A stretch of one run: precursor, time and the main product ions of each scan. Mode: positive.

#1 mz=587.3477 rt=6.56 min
89.058|22 95.087|19 133.086|34 251.073|20 307.259|78 308.274|23 318.239|68 328.224|33 437.233|33 438.241|19 449.230|19 525.301|33 543.654|30 558.023|21 569.311|43 581.300|21 583.853|20 584.356|23 587.346|999

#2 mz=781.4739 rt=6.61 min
89.061|26 90.977|23 158.962|22 177.111|24 226.951|18 307.262|63 308.269|18 371.157|30 778.453|20 778.949|16 779.450|61 781.483|999

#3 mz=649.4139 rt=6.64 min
567.345|77 646.721|47 647.372|107 649.412|999

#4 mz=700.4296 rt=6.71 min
89.060|12 133.086|11 177.111|8 226.951|14 307.265|51 308.261|8 309.274|10 634.390|16 634.891|12 643.382|8 644.013|13 697.409|11 700.429|999

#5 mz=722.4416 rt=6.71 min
89.060|22 133.087|18 155.097|10 200.956|13 307.263|68 308.268|23 656.407|65 656.905|47 657.411|32 657.915|12 665.891|14 722.442|999

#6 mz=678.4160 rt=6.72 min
89.060|6 133.088|8 177.108|7 307.264|46 308.263|12 612.378|16 612.880|10 613.376|6 621.359|8 621.868|5 661.415|5 675.405|11 675.901|7 676.404|10 678.416|999

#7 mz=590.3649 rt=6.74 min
81.071|6 89.060|15 95.087|8 133.086|17 307.263|66 308.268|18 533.310|8 587.354|5 588.350|6 590.363|999

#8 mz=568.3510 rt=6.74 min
89.062|13 95.085|7 133.087|10 144.077|6 177.112|5 307.264|60 308.268|14 565.844|7 566.339|6 568.351|999

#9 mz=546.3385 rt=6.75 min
81.071|5 89.061|20 95.087|8 133.086|11 177.111|6 245.224|7 307.264|69 308.267|13 371.161|7 489.282|11 543.331|7 543.826|6 544.820|7 546.337|999

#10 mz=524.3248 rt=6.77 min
80.947|11 83.088|8 89.059|8 107.084|7 109.102|8 133.087|16 262.922|8 307.263|55 308.267|30 521.322|8 521.826|8 522.312|7 524.325|999

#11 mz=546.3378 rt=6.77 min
89.060|26 107.087|12 133.085|27 307.261|93 308.270|26 371.168|11 481.259|13 529.334|27 543.327|14 544.314|16 546.337|999

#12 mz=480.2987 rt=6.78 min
82.944|68 89.058|54 95.086|64 133.086|59 284.199|88 307.266|167 308.270|87 477.286|75 480.298|999

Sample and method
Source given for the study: Marine Sediment
MS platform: impact
This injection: extract: 50% methanol; material: marine reef sediment; method: C18 RP-UHPLC, positive mode, Bruker maXis Impact
Study: SEED Sediment Samples Dec 2018
